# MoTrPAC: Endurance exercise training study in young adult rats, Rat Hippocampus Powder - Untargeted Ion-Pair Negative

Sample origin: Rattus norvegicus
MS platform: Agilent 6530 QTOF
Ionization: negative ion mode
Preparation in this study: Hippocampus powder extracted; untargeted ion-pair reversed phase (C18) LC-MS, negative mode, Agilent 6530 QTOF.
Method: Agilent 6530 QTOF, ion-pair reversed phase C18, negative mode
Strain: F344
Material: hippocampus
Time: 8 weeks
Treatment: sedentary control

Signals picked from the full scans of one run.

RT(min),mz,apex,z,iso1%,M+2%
8.60,1074.158,2.9e3,-,-,-
8.60,794.060,2.9e3,-,-,-
8.60,1084.650,2.6e3,-,-,-
8.60,797.103,2.6e3,-,-,-
8.60,1182.120,2.6e3,-,-,-
8.60,1081.643,2.2e3,2,79,-
8.60,942.113,1.9e3,-,-,-
8.60,507.020,1.5e3,-,-,-
8.60,1087.151,1.4e3,-,-,-
8.60,907.608,1.4e3,-,-,-
8.60,54.502,1.3e3,-,-,-
8.60,586.050,1.3e3,-,-,-
8.60,466.014,1.2e3,-,-,-
8.60,56.399,1.0e3,-,-,-
8.60,1090.123,9.4e2,-,-,-
8.62,526.028,3.9e3,-,-,-
8.62,1118.083,2.1e3,-,-,-
8.62,461.997,2.1e3,-,-,-
8.62,982.020,1.5e3,-,-,-
8.62,953.146,1.2e3,-,-,-
8.62,1126.631,1.2e3,-,-,-
8.62,1120.080,1.2e3,-,-,-
8.63,513.037,4.4e3,-,-,-
8.63,516.011,3.3e3,-,-,-
8.63,368.039,2.9e3,-,-,-
8.63,1163.106,2.8e3,1,61,29
8.63,1106.126,2.7e3,1,47,-
8.63,819.086,2.4e3,-,-,-
8.63,608.030,2.3e3,-,-,-
8.63,915.109,2.1e3,-,-,-
8.63,453.015,1.6e3,-,-,-
8.63,537.994,1.4e3,-,-,-
8.63,879.040,1.2e3,-,-,-
8.63,853.218,1.2e3,-,-,-
8.63,1162.083,1.1e3,-,-,-
8.63,509.994,9.5e2,-,-,-
8.65,709.115,3.9e3,-,-,-
8.65,885.057,3.7e3,1,29,-
8.65,532.044,3.5e3,-,-,-
8.65,535.019,2.4e3,-,-,-
8.65,835.058,2.2e3,-,-,-
8.65,1185.093,2.2e3,1,52,-
8.65,1191.106,1.4e3,-,-,-
8.65,529.003,1.3e3,-,-,-
8.65,753.058,1.1e3,-,-,-
8.65,937.092,9.8e2,-,-,-
8.65,926.333,9.4e2,-,-,-
8.67,1011.310,2.1e3,1,51,-
8.67,822.059,2.0e3,-,-,-
8.67,816.047,2.0e3,-,-,-
8.67,617.020,1.5e3,-,-,-
8.67,568.046,1.2e3,-,-,-
8.67,920.034,9.4e2,-,-,-
8.68,611.007,1.7e3,-,-,-
8.68,970.035,1.5e3,1,41,-
8.68,1096.286,1.1e3,1,59,-
8.68,1070.978,1.0e3,-,-,-
8.68,620.000,9.9e2,-,-,-
8.70,600.989,1.3e3,-,-,-
8.70,690.034,1.1e3,-,-,-
8.72,614.047,1.5e3,-,-,-
8.73,61.989,3.9e3,-,-,-
8.73,306.076,1.2e3,-,-,-
8.73,463.012,1.1e3,-,-,-
8.77,506.156,2.7e3,-,-,-
8.77,130.945,1.5e3,-,-,-
8.78,505.001,1.0e3,-,-,-
8.90,59.014,1.4e3,-,-,-
8.92,587.001,9.7e2,-,-,-
8.95,675.107,2.2e3,-,-,-
8.95,685.966,9.6e2,-,-,-
8.97,328.047,1.0e3,-,-,-
8.98,306.077,4.5e3,-,-,-
8.98,677.092,2.9e3,-,-,-
8.98,671.076,2.1e3,-,-,-
8.98,734.066,1.4e3,-,-,-
8.98,1004.169,9.4e2,-,-,-
8.98,413.023,9.2e2,-,-,-
9.00,844.359,2.4e3,1,54,24
9.00,1118.307,1.5e3,-,-,-
9.00,802.314,1.2e3,-,-,-
9.00,753.085,1.1e3,-,-,-
9.00,939.203,1.1e3,-,-,-
9.00,1102.245,1.0e3,2,95,-
9.03,1090.752,1.3e3,1,97,55
9.03,929.209,9.5e2,-,-,-
9.05,669.062,1.4e3,-,-,-
9.05,948.174,9.6e2,1,68,-
9.07,261.073,2.5e3,-,-,-
9.07,275.089,1.6e3,-,-,-
9.07,917.220,1.3e3,2,96,-
9.07,482.105,1.0e3,-,-,-
9.07,63.162,9.8e2,-,-,-
9.08,667.064,3.0e3,-,-,-
9.08,1092.253,1.2e3,-,-,-
9.08,928.210,1.0e3,-,-,-
9.10,636.129,2.5e3,1,35,-
9.10,773.196,1.9e3,1,37,-
9.10,731.102,1.6e3,-,-,-
9.10,881.191,1.3e3,1,59,-
9.10,661.126,1.3e3,-,-,-
9.12,1007.239,2.4e3,1,36,-
9.12,247.057,2.1e3,-,-,-
9.12,650.097,1.7e3,-,-,-
9.12,1166.276,1.5e3,1,61,-
9.12,903.173,1.1e3,-,-,-
9.13,303.122,1.3e3,-,-,-
9.15,485.102,2.8e3,-,-,-
9.15,1097.252,1.6e3,1,54,-
9.17,740.085,1.7e3,-,-,-
9.17,279.010,1.3e3,-,-,-
9.18,1038.021,4.0e3,1,21,-
9.18,1148.222,2.2e3,1,53,45
9.18,397.036,1.8e3,-,-,-
9.18,734.074,1.0e3,-,-,-
9.20,117.020,3.3e3,-,-,-
9.20,1170.206,1.4e3,1,63,-
9.22,888.125,1.3e3,-,-,-
9.23,866.144,2.9e3,-,-,-
9.23,1055.195,2.0e3,1,40,84
9.23,1040.039,1.3e3,-,-,-
9.23,1033.215,1.2e3,1,63,-
9.23,1077.179,1.2e3,-,-,-
9.23,557.091,1.0e3,-,-,-
9.25,768.129,1.4e3,-,-,-
9.25,882.113,9.3e2,1,59,-
9.27,868.140,2.1e3,-,-,-
9.27,236.024,2.1e3,-,-,-
9.27,404.150,1.9e3,-,-,-
9.27,130.944,1.2e3,-,-,-
9.27,718.146,1.1e3,1,71,-
9.28,805.077,1.5e3,-,-,-
9.28,59.014,1.2e3,-,-,-
9.28,714.087,1.2e3,-,-,-
9.28,931.134,1.1e3,-,-,-
9.30,61.989,2.9e3,-,-,-
9.30,837.087,2.8e3,1,27,-
9.30,720.098,2.3e3,1,49,-
9.30,815.105,2.2e3,-,-,-
9.30,322.045,1.9e3,-,-,-
9.30,711.105,1.5e3,-,-,-
9.30,783.095,1.5e3,1,36,-
9.30,820.047,1.4e3,-,-,-
9.30,859.070,1.1e3,-,-,-
9.32,672.008,4.3e3,-,-,-
9.32,711.030,3.4e3,-,-,-
9.32,669.033,2.8e3,-,-,-
9.32,798.066,1.8e3,-,-,-
9.32,951.131,1.4e3,1,52,-
9.33,1197.045,2.1e3,-,-,-
9.33,934.096,1.1e3,-,-,-
9.35,1177.197,2.8e3,1,44,-
9.35,133.014,2.7e3,-,-,-
9.35,1191.032,1.7e3,-,-,-
9.35,912.112,1.6e3,-,-,-
9.35,1169.052,1.1e3,-,-,-
9.37,330.044,2.1e3,-,-,-
9.37,1054.020,1.9e3,-,-,-
9.37,1010.076,9.6e2,-,-,-
9.38,705.999,4.0e3,1,42,20
9.38,981.087,3.4e3,-,-,-
9.38,778.047,1.9e3,1,42,-
9.38,810.170,1.8e3,-,-,-
9.38,1044.095,1.7e3,-,-,-
9.38,823.081,1.6e3,-,-,-
9.38,953.123,1.5e3,-,-,-
9.40,975.114,1.3e3,-,-,-
9.42,819.072,2.6e3,1,41,-
9.42,346.055,2.4e3,1,19,-
9.42,994.117,2.4e3,1,58,-
9.42,841.057,1.6e3,1,37,-
9.43,535.038,3.7e3,-,-,-
9.43,643.116,3.0e3,1,26,-
9.43,1016.097,1.9e3,1,50,27
9.43,614.130,1.5e3,-,-,-
9.43,976.117,1.4e3,-,-,-
9.43,954.134,1.4e3,-,-,-
9.43,1036.316,9.7e2,-,-,-
9.45,1022.114,4.3e3,1,39,-
9.45,732.067,1.4e3,-,-,-
9.45,325.072,1.3e3,-,-,-
9.45,755.107,1.3e3,-,-,-
9.47,302.099,3.8e3,1,12,-
9.47,782.140,2.6e3,1,44,-
9.47,931.160,2.5e3,1,55,-
9.47,676.091,1.5e3,-,-,-
9.47,890.135,1.4e3,1,41,-
9.48,521.105,2.8e3,1,32,-
9.48,499.129,2.5e3,1,30,-
9.48,546.107,1.1e3,-,-,-
9.48,284.089,9.5e2,-,-,-
9.50,1095.043,3.7e3,1,32,-
9.50,580.056,1.8e3,-,-,-
9.50,1038.083,1.2e3,-,-,-
9.52,387.043,1.8e3,-,-,-
9.52,759.113,1.7e3,-,-,-
9.52,740.116,1.7e3,-,-,-
9.52,1096.044,1.2e3,-,-,-
9.52,1195.150,1.0e3,-,-,-
9.52,505.065,9.4e2,-,-,-
9.52,88.041,9.4e2,-,-,-
9.53,1000.111,3.8e3,-,-,-
9.53,1004.115,3.1e3,1,43,-
9.53,543.086,2.1e3,-,-,-
9.53,409.021,1.3e3,-,-,-
9.53,688.058,1.2e3,-,-,-
9.53,710.043,1.0e3,-,-,-
9.53,907.070,1.0e3,-,-,-
9.55,686.123,3.8e3,1,40,-
9.55,1028.106,2.9e3,1,48,-
9.55,1026.097,1.7e3,-,-,-
9.55,998.099,1.4e3,-,-,-
9.55,708.103,1.3e3,-,-,-
9.55,130.051,1.2e3,-,-,-
9.55,799.063,9.7e2,-,-,-
9.56,415.034,3.1e3,-,-,-
9.56,456.048,2.9e3,1,22,-
9.58,653.080,2.1e3,-,-,-
9.58,612.064,2.0e3,-,-,-
9.60,675.062,1.8e3,-,-,-
9.60,478.030,1.7e3,-,-,-
9.61,974.104,2.0e3,-,-,-
9.61,1147.144,1.8e3,-,-,-
9.61,1169.123,1.7e3,1,54,-
9.61,1191.109,1.1e3,-,-,-
9.63,1183.079,2.3e3,-,-,-
9.63,1192.198,1.4e3,-,-,-
9.63,878.048,1.3e3,-,-,-
9.63,906.123,1.2e3,-,-,-
9.63,659.114,1.2e3,-,-,-
9.63,961.083,1.1e3,-,-,-
9.63,884.141,1.0e3,-,-,-
9.63,928.107,9.5e2,-,-,-
9.65,810.051,3.4e3,1,29,-
9.65,382.101,3.3e3,1,13,-
9.65,135.030,2.9e3,-,-,-
9.65,665.023,2.7e3,-,-,-
9.65,834.089,2.6e3,1,27,-
9.65,856.070,1.9e3,-,-,-
9.65,662.050,1.6e3,-,-,-
9.65,1106.073,1.5e3,-,-,-
9.65,497.102,1.3e3,-,-,-
9.65,963.149,1.2e3,-,-,-
9.65,392.114,1.1e3,-,-,-
9.65,1170.210,1.1e3,-,-,-
9.65,660.098,1.1e3,-,-,-
9.65,709.030,9.9e2,-,-,-
9.66,1045.052,4.4e3,1,49,-
9.66,207.015,4.2e3,-,-,-
9.66,687.051,3.9e3,-,-,-
9.66,1108.092,2.3e3,1,39,-
9.66,1084.089,2.2e3,1,45,-
9.66,832.032,2.0e3,1,36,-
9.66,1040.046,1.7e3,-,-,-
9.66,740.022,1.1e3,-,-,-
9.66,404.148,1.1e3,-,-,-
9.68,672.021,2.8e3,-,-,-
9.68,718.040,2.2e3,-,-,-
9.68,694.003,1.8e3,-,-,-
9.68,1130.073,1.7e3,1,45,35
9.68,968.043,1.6e3,1,43,-
9.68,1067.033,1.6e3,1,54,-
9.68,990.024,1.3e3,-,-,-
9.68,823.059,1.1e3,-,-,-
9.68,1039.043,9.3e2,-,-,-
9.70,464.000,2.8e3,-,-,-
9.70,962.069,2.4e3,-,-,-
9.70,801.078,1.3e3,1,56,-
9.70,639.047,1.3e3,-,-,-
9.70,1152.057,1.1e3,-,-,-
9.70,1006.031,9.6e2,-,-,-
9.70,768.093,9.3e2,-,-,-
9.70,547.002,9.3e2,-,-,-
9.70,950.990,9.2e2,-,-,-
9.71,402.995,3.6e3,-,-,-
9.71,868.003,3.4e3,-,-,-
9.71,929.006,3.3e3,1,32,-
9.71,678.097,2.5e3,-,-,-
9.71,146.967,1.3e3,-,-,-
9.71,889.986,1.2e3,-,-,-
9.71,138.971,1.2e3,-,-,-
9.71,806.997,1.1e3,-,-,-
9.73,766.036,1.2e3,-,-,-
9.75,61.989,3.9e3,-,-,-
9.75,504.077,2.6e3,-,-,-
9.75,381.984,1.6e3,-,-,-
9.75,682.127,1.3e3,-,-,-
9.75,628.009,1.1e3,-,-,-
9.75,514.038,1.1e3,-,-,-
9.75,984.997,9.5e2,-,-,-
9.76,1185.092,3.0e3,1,55,-
9.76,195.992,2.0e3,-,-,-
9.76,678.015,1.2e3,-,-,-
9.76,708.144,9.2e2,-,-,-
9.78,539.987,1.8e3,1,33,-
9.78,59.015,1.7e3,-,-,-
9.78,827.050,1.4e3,-,-,-
9.78,137.037,1.3e3,-,-,-
9.78,124.008,1.2e3,-,-,-
9.78,119.036,1.1e3,-,-,-
9.78,369.277,1.0e3,-,-,-
9.78,928.061,1.0e3,-,-,-
9.80,764.053,4.2e3,1,23,-
9.80,605.108,2.7e3,1,24,-
9.80,959.987,2.6e3,-,-,-
9.80,306.077,1.9e3,-,-,-
9.80,827.042,1.7e3,-,-,-
9.80,938.003,1.4e3,-,-,-
9.80,561.967,1.1e3,-,-,-
9.80,529.123,1.0e3,-,-,-
9.81,194.928,2.9e3,-,-,-
9.81,696.143,1.8e3,-,-,-
9.83,806.046,3.3e3,-,-,-
9.83,1107.141,2.7e3,1,53,-
9.83,1129.122,1.9e3,1,31,-
9.83,1068.115,1.1e3,1,47,-
9.83,1168.029,9.5e2,-,-,-
9.85,96.961,3.6e3,-,-,-
9.85,1146.044,2.8e3,-,-,-
9.85,1104.044,2.8e3,1,52,-
9.85,1070.056,1.8e3,-,-,-
9.85,771.077,1.4e3,-,-,-
9.85,1102.079,9.3e2,-,-,-
9.86,782.014,2.7e3,1,24,-
9.86,798.934,2.7e3,-,-,-
9.86,641.205,1.9e3,-,-,-
9.86,820.916,1.8e3,-,-,-
9.86,436.957,1.5e3,-,-,-
9.86,545.974,1.0e3,-,-,-
9.86,1045.137,9.9e2,-,-,-
9.88,1018.981,3.5e3,1,27,-
9.88,885.967,3.3e3,1,40,-
9.88,1042.057,1.4e3,1,49,-
9.88,686.048,1.3e3,-,-,-
9.88,1169.023,1.3e3,-,-,-
9.88,716.938,1.3e3,-,-,-
9.90,722.949,3.1e3,-,-,-
9.90,1143.970,2.6e3,1,31,-
9.90,720.011,2.5e3,1,25,-
9.90,1084.926,1.7e3,-,-,-
9.90,907.947,1.4e3,-,-,-
9.90,863.986,1.4e3,-,-,-
9.90,934.060,1.3e3,-,-,-
9.90,1056.935,1.1e3,-,-,-
9.90,951.140,1.1e3,-,-,-
9.91,523.991,3.7e3,-,-,-
9.91,708.996,2.9e3,1,31,-
9.91,912.076,2.7e3,1,32,-
9.91,807.046,2.5e3,-,-,-
9.91,868.071,2.5e3,-,-,-
9.91,772.039,2.5e3,-,-,-
9.91,441.040,2.1e3,-,-,-
9.91,681.072,1.6e3,-,-,-
9.91,773.084,1.4e3,-,-,-
9.91,485.102,1.3e3,-,-,-
9.91,685.007,1.2e3,-,-,-
9.91,826.040,1.2e3,-,-,-
9.91,1165.955,1.1e3,-,-,-
9.91,736.008,9.5e2,-,-,-
9.93,781.038,2.5e3,-,-,-
9.93,530.008,1.9e3,-,-,-
9.93,803.974,1.9e3,-,-,-
9.93,369.000,1.9e3,-,-,-
9.93,869.049,1.8e3,1,48,-
9.93,905.965,1.8e3,-,-,-
9.93,891.016,1.7e3,-,-,-
9.93,1171.962,1.7e3,1,54,-
9.93,1070.978,1.5e3,-,-,-
9.93,1136.027,1.4e3,-,-,-
9.93,973.001,1.1e3,-,-,-
9.93,999.229,9.8e2,-,-,-
9.95,1158.004,2.0e3,1,34,-
9.95,1021.086,1.9e3,1,34,-
9.95,730.976,1.7e3,-,-,-
9.95,831.965,1.3e3,-,-,-
9.95,1179.993,1.1e3,-,-,-
9.95,892.903,9.7e2,-,-,-
9.95,893.897,9.6e2,-,-,-
9.96,1088.004,3.5e3,1,32,-
9.96,1120.028,2.9e3,1,40,-
9.96,1142.011,2.6e3,1,61,-
9.96,532.981,2.3e3,-,-,-
9.96,818.011,1.9e3,-,-,-
9.96,1022.948,1.9e3,-,-,-
9.96,1054.977,1.2e3,-,-,-
9.96,714.982,1.1e3,-,-,-
9.98,897.015,4.3e3,1,44,19
9.98,1109.985,4.1e3,-,-,-
9.98,769.990,2.9e3,-,-,-
9.98,1175.037,2.6e3,1,56,-
9.98,802.015,2.2e3,1,46,-
9.98,682.958,1.7e3,-,-,-
9.98,1131.969,1.4e3,-,-,-
9.98,594.061,1.2e3,-,-,-
9.98,1163.990,1.2e3,-,-,-
9.98,1124.001,1.1e3,-,-,-
10.00,1197.019,2.9e3,1,33,-
10.00,697.182,1.6e3,-,-,-
10.00,674.989,1.3e3,-,-,-
10.00,552.998,1.2e3,-,-,-
